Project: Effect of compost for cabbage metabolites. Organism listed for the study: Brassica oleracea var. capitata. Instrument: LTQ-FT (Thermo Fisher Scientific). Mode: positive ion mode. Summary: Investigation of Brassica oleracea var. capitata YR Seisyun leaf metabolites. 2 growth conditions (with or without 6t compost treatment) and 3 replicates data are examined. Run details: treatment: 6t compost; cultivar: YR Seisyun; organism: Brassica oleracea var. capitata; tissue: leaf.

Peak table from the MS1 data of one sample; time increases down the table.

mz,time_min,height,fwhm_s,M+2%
358.285,48.31,9.5e3,13,-
381.035,48.34,4.5e4,32,-
189.018,48.37,1.7e4,43,-
497.111,48.37,1.1e4,26,-
707.435,48.37,1.0e4,26,-
1324.840,48.41,2.2e4,49,-
117.591,48.41,9.8e3,44,-
897.626,48.41,8.8e3,28,-
378.007,48.41,8.0e3,13,-
1124.537,48.41,7.8e3,23,-
810.959,48.41,7.4e3,24,-
609.270,48.44,2.7e4,19,-
716.584,48.44,2.6e4,21,-
717.556,48.44,1.3e4,21,-
1107.676,48.44,9.0e3,9,-
1119.766,48.44,8.7e3,13,-
716.535,48.47,4.3e4,52,-
189.015,48.47,1.6e4,35,-
561.861,48.47,1.0e4,59,-
1134.745,48.47,9.5e3,23,-
718.574,48.50,3.6e4,53,-
738.549,48.50,1.9e4,49,-
716.510,48.50,1.2e4,43,-
327.271,48.53,2.6e4,15,-
266.232,48.53,2.0e4,27,-
235.165,48.53,1.7e4,36,-
537.149,48.53,1.5e4,30,-
810.437,48.53,1.2e4,60,-
610.296,48.53,9.9e3,23,-
717.601,48.53,8.7e3,49,-
1325.846,48.56,2.4e4,38,-
358.275,48.56,1.2e4,43,-
223.538,48.56,9.6e3,60,-
716.553,48.59,2.7e4,54,-
561.818,48.59,1.7e4,120,-
714.474,48.59,8.9e3,84,-
1169.197,48.63,1.2e4,15,-
703.213,48.63,1.0e4,44,-
358.278,48.63,8.4e3,45,-
382.029,48.66,3.0e4,21,-
693.421,48.66,1.8e4,13,-
358.285,48.66,1.2e4,28,-
188.021,48.66,1.2e4,11,-
663.410,48.66,1.1e4,21,-
1102.620,48.66,9.0e3,50,-
1168.197,48.66,8.2e3,13,-
559.364,48.66,7.4e3,28,-
309.997,48.69,2.4e4,28,-
1432.127,48.69,1.5e4,43,-
818.914,48.69,1.4e4,34,-
698.448,48.72,4.2e4,23,-
377.046,48.72,9.9e3,25,-
376.022,48.75,1.7e4,30,-
378.019,48.75,1.6e4,19,-
345.281,48.75,1.4e4,10,-
630.191,48.75,1.3e4,96,-
1101.633,48.75,1.1e4,13,-
189.019,48.75,1.1e4,30,-
308.000,48.78,3.2e4,10,-
641.271,48.78,1.4e4,13,-
1107.674,48.78,1.1e4,21,-
1326.849,48.78,1.1e4,11,-
559.364,48.78,7.3e3,8,-
358.285,48.82,1.4e4,20,-
812.420,48.82,1.2e4,17,-
811.902,48.82,1.1e4,21,-
610.306,48.82,8.8e3,115,-
1139.731,48.82,7.9e3,17,-
643.588,48.82,7.9e3,25,-
327.271,48.85,2.9e4,21,-
188.019,48.85,2.7e4,30,-
189.018,48.85,1.9e4,47,-
555.175,48.85,1.6e4,71,-
269.815,48.85,1.4e4,22,-
304.636,48.85,9.2e3,53,-
1134.745,48.85,8.0e3,8,-
308.000,48.88,3.4e4,16,-
716.597,48.88,1.8e4,47,-
1123.794,48.88,7.4e3,30,-
1043.654,48.91,8.8e3,18,-
379.046,48.91,8.5e3,16,-
540.929,48.91,7.6e3,22,-
380.037,48.97,2.1e4,15,-
961.665,48.97,1.3e4,11,-
1118.764,48.97,1.2e4,55,-
717.469,48.97,8.1e3,28,-
726.495,48.97,7.5e3,9,-
117.590,49.00,1.1e4,62,-
327.271,49.03,3.5e4,32,-
266.232,49.03,1.7e4,36,-
382.029,49.06,3.6e4,20,-
235.165,49.06,1.9e4,20,-
707.434,49.06,8.2e3,34,-
609.270,49.09,2.5e4,29,-
236.186,49.09,1.9e4,14,-
249.206,49.09,1.4e4,49,-
363.171,49.09,1.2e4,44,-
377.047,49.09,1.1e4,34,-
519.138,49.09,1.0e4,9,-
117.591,49.12,9.7e3,25,-
608.392,49.15,2.0e4,11,-
960.662,49.15,1.6e4,54,-
608.267,49.15,1.0e4,29,-
117.589,49.18,1.5e4,21,-
811.904,49.18,1.1e4,11,-
308.000,49.24,3.4e4,11,-
363.174,49.24,7.5e3,32,-
796.520,49.27,1.2e4,12,-
497.111,49.27,1.1e4,32,-
381.035,49.30,4.3e4,16,-
726.345,49.30,2.1e4,9,-
1142.658,49.30,1.7e4,18,-
1066.642,49.30,1.5e4,45,-
1085.694,49.30,1.0e4,61,-
810.454,49.30,7.4e3,34,-
188.020,49.33,2.3e4,12,-
235.165,49.33,2.3e4,32,-
376.021,49.33,1.6e4,12,-
818.914,49.33,1.4e4,61,-
345.282,49.33,1.3e4,30,-
379.044,49.33,1.3e4,12,-
1124.538,49.33,9.0e3,63,-
1123.715,49.36,4.8e4,32,-
628.169,49.36,8.7e3,12,-
382.029,49.39,3.4e4,27,-
1019.750,49.39,1.7e4,72,-
984.589,49.39,1.6e4,12,-
850.253,49.39,9.8e3,28,-
1123.797,49.39,9.1e3,21,-
125.347,49.39,7.7e3,21,-
188.019,49.42,3.4e4,47,-
608.268,49.42,1.6e4,14,-
810.939,49.42,1.1e4,52,-
519.138,49.42,9.7e3,9,-
897.627,49.42,8.5e3,21,-
430.371,49.44,1.2e4,27,-
619.529,49.44,9.8e3,18,-
782.570,49.47,2.0e4,59,-
610.305,49.47,8.4e3,27,-
117.589,49.50,1.6e4,47,-
304.646,49.50,8.0e3,21,-
363.181,49.53,1.0e4,84,-
327.271,49.56,2.0e4,16,-
1118.764,49.56,1.0e4,37,-
1127.693,49.56,8.8e3,18,-
308.000,49.59,3.7e4,48,-
740.523,49.59,1.8e4,21,-
376.021,49.62,1.8e4,36,-
309.997,49.65,2.8e4,29,-
266.232,49.65,2.0e4,45,-
609.239,49.65,1.2e4,17,-
537.149,49.65,1.1e4,21,-
381.030,49.65,8.5e3,13,-
653.382,49.65,7.4e3,13,-
539.626,49.68,1.3e4,20,-
1107.676,49.68,1.3e4,36,-
117.589,49.71,1.4e4,68,-
1119.653,49.74,1.4e4,81,-
765.570,49.74,9.5e3,29,-
764.464,49.74,7.7e3,13,-
1219.779,49.78,2.3e4,107,-
235.165,49.78,1.9e4,17,-
747.490,49.78,1.2e4,22,-
1122.644,49.78,1.1e4,59,-
1139.732,49.78,8.1e3,49,-
817.558,49.81,1.7e4,25,-
1200.766,49.81,9.7e3,17,-
1184.167,49.84,3.2e4,33,-
626.478,49.84,2.9e4,25,-
1101.633,49.84,1.5e4,22,-
1125.727,49.84,1.2e4,13,-
611.167,49.84,8.0e3,20,-
381.035,49.87,4.6e4,40,-
1357.784,49.87,2.8e4,27,-
864.584,49.87,2.6e4,29,-
1122.536,49.87,2.0e4,27,-
1139.694,49.87,1.7e4,24,-
379.029,49.87,1.5e4,117,-
1121.734,49.87,1.3e4,33,-
764.515,49.90,4.8e4,31,-
309.997,49.90,2.6e4,15,-
769.471,49.90,2.1e4,24,-
585.441,49.90,1.9e4,24,-
747.469,49.90,1.7e4,25,-
778.547,49.90,1.5e4,29,-
1101.615,49.90,1.4e4,56,-
1101.765,49.90,1.2e4,120,-
382.255,49.90,9.4e3,20,-
188.016,49.93,2.8e4,63,-
786.464,49.93,1.4e4,24,-
769.449,49.93,1.2e4,22,-
1356.782,49.96,4.7e4,33,-
767.540,49.96,1.5e4,26,-
336.326,49.96,1.2e4,18,-
376.051,49.96,9.3e3,74,-
556.442,49.99,1.7e4,11,-
765.553,49.99,1.3e4,25,-
1183.665,50.02,2.9e4,38,-
1123.535,50.02,2.6e4,31,-
189.018,50.02,2.1e4,61,-
